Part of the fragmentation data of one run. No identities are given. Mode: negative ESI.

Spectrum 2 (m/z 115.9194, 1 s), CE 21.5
# vs, over 70%
115.919
# m, 10 to 30%
99.924

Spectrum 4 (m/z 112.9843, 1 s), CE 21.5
# vs, over 70%
68.994
# w, up to 10%
112.984

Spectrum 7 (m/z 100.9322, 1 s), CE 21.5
# vs, over 70%
100.932
# w, up to 10%
70.016 70.020 83.929

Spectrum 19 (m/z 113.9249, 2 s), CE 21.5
# vs, over 70%
113.925
# m, 10 to 30%
68.994 69.998 97.930
# w, up to 10%
74.000

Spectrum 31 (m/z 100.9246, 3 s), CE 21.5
# vs, over 70%
100.925 100.932
# s, 30 to 70%
99.924
# w, up to 10%
100.891 100.903 100.962

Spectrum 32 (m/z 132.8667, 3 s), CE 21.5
# vs, over 70%
115.919
# m, 10 to 30%
132.867
# w, up to 10%
100.932 116.920

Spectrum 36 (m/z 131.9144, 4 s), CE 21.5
# vs, over 70%
115.919
# m, 10 to 30%
99.924
# w, up to 10%
70.902 100.932

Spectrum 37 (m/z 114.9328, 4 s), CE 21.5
# vs, over 70%
114.933
# s, 30 to 70%
99.924
# w, up to 10%
68.994 97.930

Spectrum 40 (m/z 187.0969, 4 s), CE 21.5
# vs, over 70%
187.097
# s, 30 to 70%
125.096
# m, 10 to 30%
113.925
# w, up to 10%
97.930 98.938 99.925 115.919 116.927 125.872 126.099 142.928 143.898 158.892 159.893

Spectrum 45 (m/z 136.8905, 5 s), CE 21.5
# vs, over 70%
136.891
# w, up to 10%
65.093 83.993 93.033 99.924

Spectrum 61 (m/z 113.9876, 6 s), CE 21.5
# vs, over 70%
68.994 97.930
# s, 30 to 70%
69.998
# m, 10 to 30%
71.095 71.099 113.988
# w, up to 10%
92.064

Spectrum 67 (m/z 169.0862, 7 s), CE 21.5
# vs, over 70%
125.096
# s, 30 to 70%
134.894 169.086
# w, up to 10%
68.993 71.049

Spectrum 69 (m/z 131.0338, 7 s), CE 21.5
# vs, over 70%
87.044 99.924 113.925
# s, 30 to 70%
131.034
# m, 10 to 30%
85.064
# w, up to 10%
69.033 98.938 113.023 123.135

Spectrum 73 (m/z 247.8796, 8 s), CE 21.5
# vs, over 70%
212.910
# m, 10 to 30%
134.894
# w, up to 10%
62.024 104.106 117.155 118.923 156.821 168.941 173.081 214.807

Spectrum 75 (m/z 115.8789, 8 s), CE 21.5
# vs, over 70%
99.924
# m, 10 to 30%
70.532
# w, up to 10%
115.879

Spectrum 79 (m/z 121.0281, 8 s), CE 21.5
# vs, over 70%
121.028
# w, up to 10%
94.028 100.924

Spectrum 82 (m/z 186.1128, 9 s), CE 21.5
# vs, over 70%
186.113
# s, 30 to 70%
125.096
# w, up to 10%
99.924 142.094 142.896 158.893

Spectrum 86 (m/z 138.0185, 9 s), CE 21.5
# vs, over 70%
138.018
# m, 10 to 30%
71.030 108.020
# w, up to 10%
71.026 74.072 99.924 111.032

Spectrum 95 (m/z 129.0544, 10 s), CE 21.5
# vs, over 70%
71.096 99.924
# s, 30 to 70%
84.984 85.028 129.054
# m, 10 to 30%
90.973

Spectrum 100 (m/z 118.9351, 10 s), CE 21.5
# vs, over 70%
99.924 100.924
# s, 30 to 70%
101.923

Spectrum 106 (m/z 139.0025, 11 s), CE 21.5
# vs, over 70%
111.007 139.002

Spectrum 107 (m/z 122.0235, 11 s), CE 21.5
# vs, over 70%
122.024
# s, 30 to 70%
70.551 94.028
# w, up to 10%
53.309

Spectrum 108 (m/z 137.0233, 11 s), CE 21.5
# vs, over 70%
93.033 137.023
# s, 30 to 70%
99.924
# m, 10 to 30%
93.038 109.959

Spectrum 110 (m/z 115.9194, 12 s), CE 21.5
# vs, over 70%
115.919
# m, 10 to 30%
99.924

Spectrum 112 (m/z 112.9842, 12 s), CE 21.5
# vs, over 70%
68.994
# m, 10 to 30%
112.984

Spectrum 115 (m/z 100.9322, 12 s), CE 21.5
# vs, over 70%
100.932
# w, up to 10%
83.929

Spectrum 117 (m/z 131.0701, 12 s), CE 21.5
# vs, over 70%
99.924 113.925
# s, 30 to 70%
87.044
# m, 10 to 30%
85.064 131.070
# w, up to 10%
98.938

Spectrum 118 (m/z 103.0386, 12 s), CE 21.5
# vs, over 70%
100.925
# m, 10 to 30%
57.033 99.924 103.039
# w, up to 10%
51.027 59.012

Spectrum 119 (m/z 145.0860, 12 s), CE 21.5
# vs, over 70%
100.932 115.919
# m, 10 to 30%
99.924
# w, up to 10%
101.059 101.932 116.919 116.927

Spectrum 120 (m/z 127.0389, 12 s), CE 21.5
# vs, over 70%
69.706
# m, 10 to 30%
83.049
# w, up to 10%
68.133 78.944 84.741 85.286 94.799 121.158

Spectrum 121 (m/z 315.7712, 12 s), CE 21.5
# vs, over 70%
283.782
# s, 30 to 70%
69.380
# m, 10 to 30%
69.376
# w, up to 10%
56.140 111.435 117.719

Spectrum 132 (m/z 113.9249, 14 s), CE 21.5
# vs, over 70%
113.925
# m, 10 to 30%
68.994 69.998 97.930
# w, up to 10%
54.959 97.975

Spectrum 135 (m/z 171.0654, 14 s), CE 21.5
# vs, over 70%
127.075
# s, 30 to 70%
171.065
# m, 10 to 30%
127.111 134.893 135.894 136.890
# w, up to 10%
51.010 113.925

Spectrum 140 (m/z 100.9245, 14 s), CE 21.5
# vs, over 70%
100.932
# s, 30 to 70%
99.924 100.925
# w, up to 10%
100.962

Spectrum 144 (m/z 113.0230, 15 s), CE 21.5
# vs, over 70%
68.994

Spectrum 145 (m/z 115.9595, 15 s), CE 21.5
# vs, over 70%
99.924
# m, 10 to 30%
70.939
# w, up to 10%
115.959

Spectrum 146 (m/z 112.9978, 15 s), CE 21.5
# vs, over 70%
68.994

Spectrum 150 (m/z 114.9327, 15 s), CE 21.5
# vs, over 70%
99.924 114.933
# m, 10 to 30%
97.930
# w, up to 10%
68.994

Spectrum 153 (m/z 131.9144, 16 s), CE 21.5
# vs, over 70%
115.919
# m, 10 to 30%
99.924
# w, up to 10%
100.932

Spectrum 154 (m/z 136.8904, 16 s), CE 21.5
# vs, over 70%
136.891
# w, up to 10%
93.033 130.917

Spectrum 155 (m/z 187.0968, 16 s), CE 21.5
# vs, over 70%
187.097
# s, 30 to 70%
125.096
# w, up to 10%
59.012 97.930 98.938 99.924 113.925 115.919 126.099 142.897 142.928 143.898 158.892 159.893

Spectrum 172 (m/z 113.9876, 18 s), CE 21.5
# vs, over 70%
68.994 69.998 97.930
# s, 30 to 70%
70.979
# m, 10 to 30%
113.988
# w, up to 10%
62.044 70.018 75.067 94.995

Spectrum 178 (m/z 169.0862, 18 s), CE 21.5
# vs, over 70%
125.096
# s, 30 to 70%
169.086
# m, 10 to 30%
134.893
# w, up to 10%
55.018 71.049 125.060

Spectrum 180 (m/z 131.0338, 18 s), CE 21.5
# vs, over 70%
113.925
# s, 30 to 70%
87.044 99.924
# m, 10 to 30%
85.064 131.034
# w, up to 10%
59.012

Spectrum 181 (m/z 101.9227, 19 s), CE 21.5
# vs, over 70%
99.924
# s, 30 to 70%
101.923

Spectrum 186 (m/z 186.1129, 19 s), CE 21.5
# vs, over 70%
125.096 186.113
# w, up to 10%
118.075 142.094 158.891 160.921

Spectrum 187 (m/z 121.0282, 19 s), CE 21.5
# vs, over 70%
121.028
# m, 10 to 30%
70.031 70.036
# w, up to 10%
53.946 74.090 94.028 112.860

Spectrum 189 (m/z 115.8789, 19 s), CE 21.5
# vs, over 70%
99.924
# w, up to 10%
115.877

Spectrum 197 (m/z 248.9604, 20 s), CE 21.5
# vs, over 70%
112.984
# s, 30 to 70%
100.892 155.155 166.008 184.042 209.104 248.960

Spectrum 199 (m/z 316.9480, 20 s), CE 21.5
# vs, over 70%
70.001
# s, 30 to 70%
284.781
# w, up to 10%
83.105 273.729

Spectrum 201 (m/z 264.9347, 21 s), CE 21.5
# vs, over 70%
70.552
# m, 10 to 30%
64.491 69.951 71.618 91.701 97.267 102.745 116.430 128.516 199.289

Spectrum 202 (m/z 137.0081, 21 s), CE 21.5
# vs, over 70%
93.033
# m, 10 to 30%
71.999

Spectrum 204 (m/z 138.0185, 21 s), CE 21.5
# vs, over 70%
138.018
# w, up to 10%
84.873 94.028 99.924 108.020

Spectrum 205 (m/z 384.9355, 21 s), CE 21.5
# vs, over 70%
69.397
# w, up to 10%
87.217 97.267 105.385 160.623 353.156 358.674

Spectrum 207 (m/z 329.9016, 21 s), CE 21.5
# vs, over 70%
225.798
# s, 30 to 70%
243.809
# m, 10 to 30%
239.061

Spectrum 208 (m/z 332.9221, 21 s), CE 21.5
# vs, over 70%
183.897
# s, 30 to 70%
139.907 242.823 273.809 280.088

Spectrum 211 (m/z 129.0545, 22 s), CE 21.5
# vs, over 70%
85.028 99.924 129.055
# s, 30 to 70%
84.984 125.038

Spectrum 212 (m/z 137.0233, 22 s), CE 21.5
# vs, over 70%
137.023
# s, 30 to 70%
93.033
# m, 10 to 30%
99.924

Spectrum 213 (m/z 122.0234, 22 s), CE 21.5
# vs, over 70%
122.023
# s, 30 to 70%
70.667 94.028
# m, 10 to 30%
70.663
# w, up to 10%
51.231 83.746

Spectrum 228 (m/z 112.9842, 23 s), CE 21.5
# vs, over 70%
68.994
# w, up to 10%
112.984

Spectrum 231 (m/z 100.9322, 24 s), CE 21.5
# vs, over 70%
100.932
# s, 30 to 70%
99.924 100.925
# w, up to 10%
100.902 100.966

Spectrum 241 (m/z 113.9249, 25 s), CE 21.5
# vs, over 70%
113.925
# m, 10 to 30%
68.994 69.998
# w, up to 10%
70.028 97.930 106.116

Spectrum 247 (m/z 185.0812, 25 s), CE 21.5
# vs, over 70%
141.091
# s, 30 to 70%
70.882 125.096 156.894 185.081
# m, 10 to 30%
99.925 117.927 140.899 141.054 160.857
# w, up to 10%
116.927

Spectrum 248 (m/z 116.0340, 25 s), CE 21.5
# vs, over 70%
99.924
# w, up to 10%
100.925

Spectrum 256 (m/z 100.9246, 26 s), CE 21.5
# vs, over 70%
100.925
# w, up to 10%
83.929

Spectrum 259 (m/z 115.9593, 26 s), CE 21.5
# vs, over 70%
99.924
# w, up to 10%
115.962

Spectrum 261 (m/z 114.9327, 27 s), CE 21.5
# vs, over 70%
99.924 114.933
# w, up to 10%
50.917 68.994 97.930

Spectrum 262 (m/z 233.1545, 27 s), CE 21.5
# vs, over 70%
233.154
# w, up to 10%
83.049 95.995 165.196 188.942

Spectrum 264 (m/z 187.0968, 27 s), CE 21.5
# vs, over 70%
187.097
# s, 30 to 70%
125.096
# m, 10 to 30%
113.925
# w, up to 10%
98.938 99.924 115.919 126.099 142.897 142.927 143.898 158.892 159.893

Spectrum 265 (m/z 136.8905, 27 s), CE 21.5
# vs, over 70%
136.891
# w, up to 10%
93.033

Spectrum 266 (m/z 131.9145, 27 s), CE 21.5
# vs, over 70%
115.919
# m, 10 to 30%
99.924
# w, up to 10%
100.932

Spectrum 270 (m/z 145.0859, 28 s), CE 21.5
# vs, over 70%
115.919
# s, 30 to 70%
100.932
# m, 10 to 30%
116.919
# w, up to 10%
99.924 101.059 101.932 116.927

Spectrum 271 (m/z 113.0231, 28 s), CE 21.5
# vs, over 70%
68.994

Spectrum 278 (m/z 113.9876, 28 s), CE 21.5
# vs, over 70%
68.994 69.998 97.930
# m, 10 to 30%
113.988
# w, up to 10%
64.090 100.991

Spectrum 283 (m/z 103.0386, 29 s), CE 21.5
# vs, over 70%
100.925
# s, 30 to 70%
103.039
# m, 10 to 30%
57.033 99.924

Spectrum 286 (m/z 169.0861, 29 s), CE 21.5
# vs, over 70%
125.096
# s, 30 to 70%
169.086
# m, 10 to 30%
71.049 125.060 134.893
# w, up to 10%
62.076 83.049 97.065 134.864

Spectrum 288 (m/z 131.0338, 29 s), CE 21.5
# vs, over 70%
113.925
# s, 30 to 70%
87.044 99.924
# m, 10 to 30%
85.064 131.033

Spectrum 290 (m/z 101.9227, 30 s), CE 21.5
# vs, over 70%
99.924
# s, 30 to 70%
101.923

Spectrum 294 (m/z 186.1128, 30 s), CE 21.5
# vs, over 70%
125.096 186.113
# w, up to 10%
52.066 99.925 139.888 142.896

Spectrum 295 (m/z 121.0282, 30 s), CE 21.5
# vs, over 70%
121.028
# w, up to 10%
94.028

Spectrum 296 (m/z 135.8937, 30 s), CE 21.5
# vs, over 70%
135.894
# m, 10 to 30%
71.061 99.924
# w, up to 10%
50.064 91.073

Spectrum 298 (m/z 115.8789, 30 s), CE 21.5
# vs, over 70%
99.924
# m, 10 to 30%
70.032
# w, up to 10%
70.036 115.879

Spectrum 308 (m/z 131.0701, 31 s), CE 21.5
# vs, over 70%
113.925
# s, 30 to 70%
87.044 99.924
# m, 10 to 30%
131.070
# w, up to 10%
85.064 98.938 102.867

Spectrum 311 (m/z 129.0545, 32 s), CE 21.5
# vs, over 70%
99.924
# s, 30 to 70%
84.984 85.028 124.971 129.055
# m, 10 to 30%
70.942

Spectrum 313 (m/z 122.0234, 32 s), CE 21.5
# vs, over 70%
122.023
# s, 30 to 70%
94.028
# m, 10 to 30%
70.771 70.776
# w, up to 10%
50.197 55.053 93.646

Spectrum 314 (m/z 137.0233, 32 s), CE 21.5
# vs, over 70%
93.033 137.023

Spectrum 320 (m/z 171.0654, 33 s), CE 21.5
# vs, over 70%
127.075
# m, 10 to 30%
114.933 115.919 134.894 136.891 171.066
# w, up to 10%
128.011

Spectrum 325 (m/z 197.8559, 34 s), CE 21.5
# vs, over 70%
197.856
# w, up to 10%
97.910 162.837

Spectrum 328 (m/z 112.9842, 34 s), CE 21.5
# vs, over 70%
68.994
# m, 10 to 30%
112.984

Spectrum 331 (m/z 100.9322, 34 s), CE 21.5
# vs, over 70%
100.932
# s, 30 to 70%
99.924 100.925
# w, up to 10%
100.902 100.958 100.966

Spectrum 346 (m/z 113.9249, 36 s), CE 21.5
# vs, over 70%
113.925
# m, 10 to 30%
68.994 69.998 97.930
# w, up to 10%
88.951 112.099

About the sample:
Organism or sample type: Solanum lycopersicum
Instrument: Thermo Q Exactive Plus Orbitrap
Material: roots
Treatment: hypoxia (48 h waterlogging)
Strain: Moneymaker
Method: C30 reversed phase, negative mode
Extract: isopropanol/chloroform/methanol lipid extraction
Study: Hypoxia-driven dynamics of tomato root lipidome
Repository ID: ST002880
